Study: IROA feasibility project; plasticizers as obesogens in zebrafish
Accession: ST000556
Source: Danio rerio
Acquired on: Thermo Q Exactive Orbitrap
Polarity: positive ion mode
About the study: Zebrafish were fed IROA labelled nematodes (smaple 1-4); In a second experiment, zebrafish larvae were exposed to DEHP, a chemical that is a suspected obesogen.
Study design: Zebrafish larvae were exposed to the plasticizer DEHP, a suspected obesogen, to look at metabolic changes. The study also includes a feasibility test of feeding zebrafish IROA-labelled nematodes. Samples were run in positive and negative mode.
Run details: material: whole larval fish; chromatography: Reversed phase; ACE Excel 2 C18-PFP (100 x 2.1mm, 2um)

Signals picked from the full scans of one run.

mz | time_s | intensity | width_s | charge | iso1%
211.117 | 459 | 1.5e5 | 2 | - | -
159.091 | 459 | 1.3e5 | 2 | - | -
224.111 | 459 | 1.3e5 | 2 | - | -
445.222 | 459 | 1.3e5 | 2 | - | -
235.106 | 459 | 1.3e5 | 2 | - | -
119.090 | 459 | 1.2e5 | 3 | - | -
154.087 | 459 | 1.2e5 | 1 | - | -
118.065 | 459 | 1.2e5 | 1 | - | -
140.107 | 459 | 9.8e4 | 1 | - | -
144.049 | 459 | 9.6e4 | 2 | - | -
91.542 | 459 | 8.9e4 | 3 | - | -
252.078 | 459 | 8.7e4 | 2 | - | -
232.130 | 460 | 2.5e5 | 2 | - | -
138.091 | 460 | 1.2e5 | 2 | - | -
145.554 | 460 | 7.8e4 | 2 | - | -
185.121 | 460 | 4.9e4 | 2 | - | -
148.057 | 460 | 2.3e5 | 2 | - | -
124.084 | 460 | 1.8e5 | 1 | - | -
74.060 | 460 | 1.6e5 | 11 | - | -
248.123 | 460 | 1.2e5 | 1 | - | -
89.507 | 460 | 2.3e5 | 5 | - | -
108.536 | 460 | 1.7e5 | 3 | - | -
395.409 | 460 | 1.5e5 | 14 | - | -
168.121 | 460 | 1.1e5 | 2 | - | -
227.130 | 460 | 1.1e5 | 1 | - | -
168.093 | 460 | 9.4e4 | 2 | - | -
461.189 | 460 | 7.7e4 | 2 | - | -
111.541 | 460 | 2.6e5 | 3 | - | -
132.809 | 460 | 2.1e5 | 66 | - | -
453.241 | 460 | 1.5e5 | 2 | - | -
469.206 | 460 | 7.2e4 | 3 | - | -
150.128 | 460 | 7.9e4 | 1 | - | -
113.036 | 460 | 9.8e4 | 1 | - | -
97.029 | 460 | 6.0e4 | 2 | - | -
193.143 | 460 | 6.0e4 | 4 | - | -
88.076 | 461 | 1.3e5 | 4 | - | -
85.076 | 461 | 5.9e4 | 3 | - | -
194.175 | 461 | 4.8e4 | 3 | - | -
131.081 | 461 | 4.4e4 | 1 | - | -
101.528 | 461 | 2.2e5 | 5 | - | -
90.506 | 461 | 5.9e4 | 2 | - | -
100.529 | 461 | 5.8e4 | 2 | - | -
244.129 | 461 | 4.5e4 | 2 | - | -
147.031 | 461 | 4.2e4 | 188 | - | -
108.517 | 461 | 7.4e4 | 3 | - | -
141.071 | 461 | 5.0e4 | 45 | - | -
131.106 | 461 | 4.2e4 | 4 | - | -
83.517 | 461 | 4.7e4 | 2 | - | -
281.135 | 462 | 1.0e5 | 2 | - | -
343.688 | 462 | 6.3e4 | 2 | 2 | 45
124.076 | 462 | 1.7e5 | 2 | - | -
388.252 | 463 | 2.9e5 | 2 | 1 | 18
264.142 | 463 | 1.2e5 | 2 | - | -
90.503 | 463 | 9.5e4 | 11 | - | -
393.207 | 463 | 7.7e4 | 2 | - | -
371.226 | 463 | 6.8e4 | 2 | 1 | 19
265.155 | 463 | 5.5e4 | 2 | - | -
245.185 | 463 | 5.4e4 | 2 | - | -
272.159 | 463 | 1.2e5 | 2 | - | -
215.125 | 463 | 7.5e4 | 3 | - | -
402.698 | 463 | 4.7e4 | 2 | 2 | 50
173.030 | 464 | 6.0e4 | 51 | - | -
329.156 | 464 | 8.2e4 | 3 | - | -
190.993 | 464 | 4.8e4 | 59 | - | -
394.687 | 464 | 6.5e4 | 2 | 2 | 45
73.532 | 464 | 6.0e4 | 7 | - | -
70.514 | 464 | 5.1e4 | 11 | - | -
281.135 | 465 | 6.4e4 | 2 | - | -
111.117 | 465 | 4.5e4 | 2 | - | -
588.791 | 465 | 4.9e4 | 2 | 2 | 89
295.128 | 466 | 3.4e5 | 2 | 1 | 16
89.507 | 466 | 1.8e5 | 6 | - | -
116.071 | 466 | 5.2e4 | 106 | - | -
77.999 | 467 | 6.8e4 | 10 | - | -
195.968 | 467 | 4.7e4 | 49 | - | -
407.227 | 467 | 4.3e4 | 2 | - | -
243.183 | 467 | 1.4e5 | 5 | - | -
99.512 | 467 | 3.1e5 | 141 | - | -
294.190 | 467 | 1.4e5 | 2 | 2 | 37
253.140 | 467 | 5.1e4 | 2 | - | -
156.042 | 468 | 2.2e5 | 49 | - | -
119.001 | 468 | 6.5e4 | 49 | - | -
90.504 | 469 | 9.5e4 | 3 | - | -
83.037 | 469 | 7.5e4 | 7 | - | -
258.143 | 469 | 1.7e5 | 2 | - | -
250.127 | 469 | 8.2e4 | 2 | - | -
83.517 | 469 | 6.7e4 | 11 | - | -
263.138 | 469 | 5.0e4 | 4 | 1 | 20
91.524 | 470 | 1.2e5 | 31 | - | -
90.521 | 470 | 1.0e5 | 7 | - | -
77.999 | 470 | 6.0e4 | 5 | - | -
127.075 | 471 | 7.7e4 | 3 | - | -
158.097 | 472 | 3.2e5 | 4 | 1 | 14
143.070 | 472 | 8.3e4 | 2 | - | -
125.059 | 472 | 7.3e4 | 13 | - | -
141.044 | 472 | 6.9e4 | 2 | - | -
129.536 | 472 | 4.5e4 | 2 | - | -
432.280 | 472 | 2.3e5 | 2 | 1 | 18
369.711 | 472 | 5.2e4 | 2 | 2 | 39
437.237 | 472 | 5.0e4 | 2 | - | -
415.252 | 472 | 4.1e4 | 2 | - | -
267.120 | 472 | 2.4e5 | 2 | 1 | 13
89.507 | 472 | 1.9e5 | 5 | - | -
227.128 | 472 | 1.2e5 | 2 | 1 | 19
155.154 | 472 | 9.6e4 | 4 | 1 | 11
297.130 | 472 | 7.5e4 | 3 | 1 | 15
209.078 | 473 | 2.1e5 | 3 | 1 | 11
169.086 | 473 | 1.8e5 | 3 | 1 | 11
204.122 | 473 | 1.2e5 | 2 | 1 | 10
90.549 | 473 | 9.9e4 | 13 | - | -
102.061 | 473 | 5.4e4 | 13 | - | -
232.154 | 473 | 4.9e4 | 3 | - | -
90.505 | 474 | 8.6e4 | 14 | - | -
208.133 | 474 | 4.7e4 | 3 | - | -
201.124 | 474 | 4.2e4 | 2 | - | -
89.507 | 474 | 1.9e5 | 8 | - | -
74.060 | 474 | 1.9e5 | 10 | - | -
88.076 | 474 | 1.2e5 | 12 | - | -
281.135 | 474 | 9.3e4 | 2 | 1 | 17
341.157 | 474 | 9.0e4 | 2 | 1 | 14
183.101 | 474 | 6.1e4 | 7 | - | -
323.085 | 474 | 4.9e4 | 2 | - | -
223.093 | 474 | 4.7e4 | 5 | - | -
177.957 | 474 | 4.4e4 | 49 | - | -
159.557 | 474 | 1.4e5 | 2 | 2 | 12
197.100 | 474 | 1.2e5 | 2 | - | -
99.014 | 474 | 1.1e5 | 3 | - | -
98.014 | 474 | 9.2e4 | 141 | - | -
171.065 | 474 | 6.0e4 | 2 | - | -
309.130 | 474 | 7.0e4 | 2 | - | -
239.125 | 474 | 6.4e4 | 2 | - | -
108.536 | 474 | 4.8e4 | 2 | - | -
90.521 | 476 | 7.6e4 | 6 | - | -
194.044 | 476 | 1.3e5 | 2 | 1 | 12
220.116 | 476 | 7.4e4 | 2 | 1 | 14
228.133 | 477 | 1.4e5 | 2 | - | -
192.028 | 477 | 5.9e4 | 2 | - | -
173.081 | 477 | 8.6e4 | 2 | - | -
83.536 | 477 | 8.3e4 | 1 | - | -
102.060 | 477 | 6.1e4 | 5 | - | -
96.526 | 477 | 5.1e4 | 25 | - | -
295.164 | 477 | 7.4e4 | 2 | 1 | 15
70.514 | 477 | 4.6e4 | 3 | - | -
90.549 | 477 | 9.5e4 | 7 | - | -
245.185 | 477 | 4.5e4 | 2 | - | -
99.014 | 478 | 1.0e5 | 5 | - | -
102.062 | 478 | 6.3e4 | 6 | - | -
267.120 | 479 | 2.0e5 | 2 | 1 | 14
337.088 | 479 | 6.4e4 | 3 | 1 | 15
309.130 | 479 | 5.6e4 | 2 | - | -
83.037 | 479 | 6.8e4 | 4 | - | -
70.514 | 479 | 4.3e4 | 2 | - | -
476.307 | 480 | 1.2e5 | 2 | 1 | 26
90.507 | 480 | 5.8e4 | 2 | - | -
83.517 | 481 | 6.3e4 | 9 | - | -
90.503 | 481 | 9.1e4 | 6 | - | -
267.120 | 482 | 2.1e5 | 2 | 1 | 14
227.128 | 482 | 1.2e5 | 2 | 1 | 15
271.115 | 482 | 7.3e4 | 2 | 1 | 16
77.999 | 482 | 5.3e4 | 5 | - | -
262.165 | 482 | 4.9e4 | 2 | - | -
149.023 | 482 | 2.7e5 | 4 | 1 | 9
177.100 | 482 | 2.1e5 | 2 | 1 | 9
89.507 | 482 | 1.8e5 | 3 | - | -
128.107 | 482 | 9.2e4 | 2 | - | -
200.175 | 482 | 8.3e4 | 2 | - | -
144.021 | 482 | 7.2e4 | 3 | - | -
102.006 | 482 | 6.0e4 | 5 | - | -
143.070 | 482 | 5.3e4 | 2 | - | -
86.060 | 482 | 4.7e4 | 3 | - | -
167.033 | 482 | 1.0e5 | 3 | - | -
212.120 | 482 | 5.1e4 | 2 | 1 | 26
229.146 | 483 | 1.8e5 | 2 | 1 | 22
197.078 | 483 | 1.0e5 | 3 | - | -
157.086 | 483 | 4.6e4 | 3 | - | -
239.088 | 483 | 9.6e4 | 2 | 1 | 11
182.107 | 483 | 7.1e4 | 4 | 2 | 36
70.514 | 484 | 4.5e4 | 6 | - | -
185.080 | 484 | 6.0e4 | 3 | - | -
74.060 | 485 | 1.9e5 | 12 | 1 | 6
90.549 | 485 | 9.1e4 | 8 | - | -
309.130 | 485 | 8.2e4 | 3 | 1 | 23
102.061 | 485 | 6.5e4 | 4 | - | -
253.140 | 485 | 6.2e4 | 2 | - | -
160.097 | 486 | 4.2e4 | 2 | - | -
271.114 | 486 | 1.5e5 | 2 | 1 | 11
269.135 | 486 | 1.0e5 | 4 | 1 | 15
90.504 | 486 | 8.9e4 | 6 | - | -
102.008 | 486 | 5.6e4 | 3 | - | -
102.062 | 486 | 5.1e4 | 5 | - | -
263.138 | 486 | 5.0e4 | 2 | - | -
83.536 | 486 | 8.8e4 | 13 | - | -
253.104 | 486 | 4.5e4 | 2 | - | -
520.332 | 487 | 8.7e4 | 2 | 1 | 26
173.081 | 487 | 8.3e4 | 2 | - | -
75.030 | 487 | 4.9e4 | 1 | - | -
155.070 | 487 | 4.2e4 | 2 | - | -
199.987 | 487 | 2.5e5 | 254 | - | -
127.112 | 487 | 7.5e4 | 5 | - | -
109.101 | 487 | 7.4e4 | 5 | - | -
166.086 | 487 | 7.3e4 | 2 | - | -
77.999 | 487 | 6.1e4 | 24 | - | -
108.518 | 487 | 4.6e4 | 3 | - | -
219.110 | 487 | 3.4e5 | 2 | - | -
329.156 | 487 | 3.1e5 | 2 | 1 | 15
152.108 | 487 | 1.3e5 | 2 | - | -
76.030 | 487 | 1.2e5 | 2 | - | -
174.570 | 487 | 8.4e4 | 2 | - | -
171.088 | 487 | 8.1e4 | 2 | - | -
108.536 | 487 | 8.0e4 | 2 | - | -
147.100 | 487 | 5.7e4 | 2 | - | -
100.529 | 487 | 5.2e4 | 4 | - | -
183.575 | 487 | 5.0e4 | 1 | - | -
163.062 | 487 | 4.6e4 | 2 | - | -
99.505 | 487 | 4.2e4 | 2 | - | -
245.186 | 487 | 4.2e4 | 2 | - | -
181.125 | 488 | 3.6e5 | 2 | - | -
229.139 | 488 | 2.4e5 | 2 | - | -
179.110 | 488 | 2.4e5 | 2 | - | -
174.110 | 488 | 1.6e5 | 2 | - | -
144.081 | 488 | 1.6e5 | 2 | - | -
183.141 | 488 | 1.6e5 | 2 | - | -
230.138 | 488 | 1.3e5 | 2 | - | -
226.127 | 488 | 8.2e4 | 2 | - | -
113.036 | 488 | 6.0e4 | 3 | - | -
229.130 | 488 | 5.4e4 | 1 | - | -
312.086 | 488 | 5.1e4 | 2 | - | -
195.993 | 488 | 4.6e4 | 154 | - | -
111.541 | 488 | 1.9e5 | 3 | - | -
281.135 | 488 | 1.4e5 | 2 | 1 | 12
176.126 | 488 | 7.8e4 | 2 | - | -
345.130 | 488 | 7.7e4 | 2 | - | -
341.157 | 488 | 5.0e4 | 6 | - | -
100.029 | 488 | 1.7e5 | 302 | - | -
297.129 | 488 | 1.0e5 | 3 | 1 | 16
99.014 | 488 | 9.5e4 | 71 | - | -
119.013 | 488 | 6.2e4 | 122 | - | -
93.024 | 489 | 4.5e4 | 36 | - | -
234.133 | 489 | 5.4e4 | 2 | - | -
319.139 | 489 | 6.4e4 | 2 | - | -
102.060 | 489 | 6.0e4 | 4 | - | -
373.242 | 489 | 4.3e4 | 2 | - | -
199.095 | 489 | 4.2e4 | 5 | - | -
330.204 | 489 | 7.6e4 | 2 | 1 | 24
97.534 | 489 | 5.4e4 | 35 | - | -
246.169 | 490 | 9.6e4 | 2 | - | -
299.089 | 490 | 5.6e4 | 2 | - | -
102.006 | 490 | 6.4e4 | 3 | - | -
89.507 | 491 | 2.0e5 | 10 | - | -
309.130 | 491 | 7.8e4 | 3 | 1 | 17
256.129 | 491 | 8.4e4 | 2 | - | -
90.506 | 491 | 7.7e4 | 5 | - | -
83.037 | 491 | 6.5e4 | 7 | - | -
90.550 | 491 | 7.7e4 | 3 | - | -
262.118 | 491 | 6.1e4 | 2 | - | -
82.022 | 492 | 1.6e5 | 35 | - | -
90.548 | 492 | 1.0e5 | 12 | - | -
90.507 | 492 | 5.5e4 | 4 | - | -
245.137 | 492 | 4.6e4 | 2 | - | -
267.120 | 492 | 2.2e5 | 2 | 1 | 16
102.008 | 492 | 5.7e4 | 2 | - | -
83.037 | 492 | 5.3e4 | 1 | - | -
262.165 | 492 | 5.1e4 | 2 | - | -
169.086 | 493 | 1.7e5 | 4 | 1 | 10
102.061 | 493 | 6.7e4 | 6 | - | -
278.159 | 493 | 4.5e4 | 3 | - | -
329.156 | 494 | 1.2e5 | 2 | 1 | 18
211.094 | 494 | 1.0e5 | 2 | 1 | 10
341.157 | 494 | 5.1e4 | 2 | - | -
269.135 | 494 | 1.6e5 | 2 | 1 | 14
170.117 | 494 | 1.5e5 | 2 | 1 | 11
210.109 | 494 | 4.9e4 | 2 | - | -
188.127 | 495 | 1.2e5 | 2 | - | -
90.507 | 495 | 5.1e4 | 2 | - | -
83.536 | 495 | 7.8e4 | 13 | - | -
234.131 | 495 | 5.9e4 | 2 | - | -
242.149 | 496 | 1.3e5 | 2 | - | -
313.162 | 496 | 1.3e5 | 2 | 1 | 15
172.096 | 496 | 7.3e4 | 2 | - | -
283.115 | 496 | 1.7e5 | 2 | 1 | 12
299.089 | 496 | 7.1e4 | 2 | 1 | 13
168.065 | 497 | 1.1e5 | 3 | - | -
83.517 | 497 | 6.7e4 | 15 | - | -
82.022 | 497 | 1.8e5 | 14 | - | -
265.104 | 497 | 1.3e5 | 2 | 1 | 11
295.114 | 497 | 1.1e5 | 2 | 1 | 13
89.507 | 497 | 2.0e5 | 7 | - | -
90.503 | 497 | 9.0e4 | 8 | - | -
102.007 | 497 | 6.9e4 | 3 | - | -
227.128 | 497 | 4.1e4 | 2 | - | -
297.129 | 498 | 4.8e4 | 2 | - | -
202.144 | 498 | 1.2e5 | 2 | - | -
94.521 | 498 | 5.0e4 | 66 | - | -
281.099 | 499 | 5.1e4 | 2 | - | -
110.522 | 500 | 1.2e5 | 99 | - | -
231.153 | 500 | 8.5e4 | 2 | - | -
230.150 | 500 | 6.2e4 | 2 | - | -
287.088 | 501 | 7.2e4 | 3 | - | -
218.984 | 501 | 5.6e4 | 49 | - | -
231.123 | 501 | 5.2e4 | 2 | - | -
91.524 | 501 | 1.2e5 | 24 | - | -
103.032 | 501 | 9.0e4 | 40 | - | -
192.102 | 501 | 8.2e4 | 2 | 1 | 7
313.162 | 501 | 1.1e5 | 2 | 1 | 17
244.128 | 501 | 4.5e4 | 2 | - | -
137.132 | 502 | 1.6e5 | 4 | - | -
283.151 | 502 | 9.2e4 | 2 | 1 | 15
309.130 | 502 | 9.0e4 | 2 | - | -
269.135 | 502 | 8.4e4 | 4 | 1 | 15
235.094 | 503 | 8.7e4 | 8 | - | -
90.505 | 503 | 8.5e4 | 9 | - | -
151.112 | 503 | 5.7e4 | 4 | - | -
89.507 | 503 | 1.9e5 | 4 | - | -
209.115 | 503 | 1.4e5 | 4 | 1 | 9
265.104 | 503 | 8.3e4 | 6 | - | -
83.037 | 503 | 6.9e4 | 11 | - | -
169.122 | 503 | 6.0e4 | 5 | - | -
299.089 | 503 | 4.1e4 | 2 | - | -
283.115 | 503 | 1.1e5 | 2 | 1 | 13
102.060 | 503 | 7.4e4 | 7 | - | -
278.159 | 504 | 6.0e4 | 2 | - | -
97.534 | 504 | 5.3e4 | 105 | - | -
290.159 | 504 | 1.4e5 | 3 | 1 | 16
152.947 | 504 | 5.6e4 | 22 | - | -
197.070 | 504 | 4.8e4 | 3 | - | -
311.088 | 504 | 1.2e5 | 3 | 1 | 16
169.086 | 505 | 1.5e5 | 11 | 1 | 9
273.133 | 505 | 6.7e4 | 3 | - | -
186.019 | 505 | 6.5e4 | 49 | - | -
208.116 | 505 | 4.1e4 | 2 | - | -
73.532 | 505 | 7.3e4 | 32 | - | -
187.097 | 505 | 6.4e4 | 2 | - | -
283.151 | 505 | 5.7e4 | 2 | - | -
273.167 | 505 | 1.6e5 | 5 | 1 | 13
228.133 | 505 | 1.3e5 | 2 | - | -
251.184 | 505 | 1.2e5 | 5 | 1 | 15
216.133 | 505 | 9.1e4 | 2 | - | -
220.116 | 505 | 6.3e4 | 2 | - | -
168.109 | 506 | 1.0e5 | 2 | 2 | 21
287.088 | 506 | 1.1e5 | 2 | 1 | 18
181.122 | 506 | 4.8e4 | 2 | - | -
297.130 | 506 | 4.8e4 | 3 | - | -
353.156 | 507 | 6.9e4 | 3 | 1 | 18
341.157 | 507 | 4.5e4 | 2 | - | -
179.109 | 508 | 1.1e5 | 2 | - | -
109.101 | 508 | 8.1e4 | 2 | - | -
90.548 | 508 | 9.7e4 | 10 | - | -
102.061 | 508 | 7.3e4 | 6 | - | -
83.517 | 508 | 6.5e4 | 13 | - | -
90.507 | 508 | 6.4e4 | 8 | - | -
89.507 | 509 | 2.0e5 | 5 | - | -
244.129 | 510 | 5.4e4 | 2 | - | -
126.505 | 510 | 1.6e5 | 3 | - | -
129.509 | 510 | 6.9e4 | 3 | - | -
121.019 | 510 | 5.0e4 | 3 | - | -
385.219 | 510 | 1.3e5 | 2 | 1 | 16
117.500 | 510 | 1.2e5 | 2 | - | -
318.049 | 510 | 1.0e5 | 3 | - | -
140.010 | 510 | 8.9e4 | 3 | - | -
107.013 | 510 | 7.7e4 | 3 | - | -
207.158 | 510 | 7.1e4 | 9 | - | -
201.050 | 510 | 6.5e4 | 2 | - | -
70.028 | 510 | 5.7e4 | 2 | - | -
102.063 | 510 | 4.5e4 | 1 | - | -
175.013 | 511 | 3.5e5 | 2 | - | -
150.023 | 511 | 3.5e5 | 3 | 2 | 15
138.514 | 511 | 3.0e5 | 3 | - | -
313.070 | 511 | 2.8e5 | 3 | 1 | 12
505.132 | 511 | 2.2e5 | 2 | 1 | 21
153.018 | 511 | 2.1e5 | 2 | - | -
305.029 | 511 | 1.9e5 | 2 | 1 | 10
130.024 | 511 | 1.8e5 | 2 | - | -
257.008 | 511 | 1.7e5 | 3 | - | -
278.159 | 511 | 1.5e5 | 3 | - | -
125.023 | 511 | 1.4e5 | 2 | - | -
190.002 | 511 | 1.4e5 | 3 | - | -
228.990 | 511 | 1.4e5 | 2 | - | -
405.081 | 511 | 1.3e5 | 2 | 1 | 15
285.521 | 511 | 1.2e5 | 2 | 2 | 18
489.170 | 511 | 1.2e5 | 1 | 1 | 29
135.042 | 511 | 1.2e5 | 2 | - | -
459.255 | 511 | 1.1e5 | 3 | 1 | 25
170.034 | 511 | 1.1e5 | 2 | - | -
141.532 | 511 | 1.0e5 | 3 | - | -
272.053 | 511 | 9.6e4 | 2 | - | -
738.222 | 511 | 8.6e4 | 2 | 1 | 33
254.044 | 511 | 8.3e4 | 3 | - | -
229.141 | 511 | 7.4e4 | 9 | - | -
231.028 | 511 | 6.6e4 | 2 | - | -
157.061 | 511 | 5.0e4 | 2 | - | -
113.528 | 511 | 4.8e4 | 2 | - | -
511.152 | 511 | 4.7e4 | 2 | - | -
147.018 | 511 | 3.4e5 | 2 | - | -
158.526 | 511 | 1.3e5 | 2 | - | -
136.531 | 511 | 9.3e4 | 2 | - | -
278.060 | 511 | 6.7e4 | 3 | - | -
108.494 | 511 | 6.5e4 | 3 | - | -
292.174 | 511 | 6.2e4 | 3 | 1 | 14
108.536 | 511 | 5.6e4 | 3 | - | -
114.018 | 511 | 5.3e4 | 2 | - | -
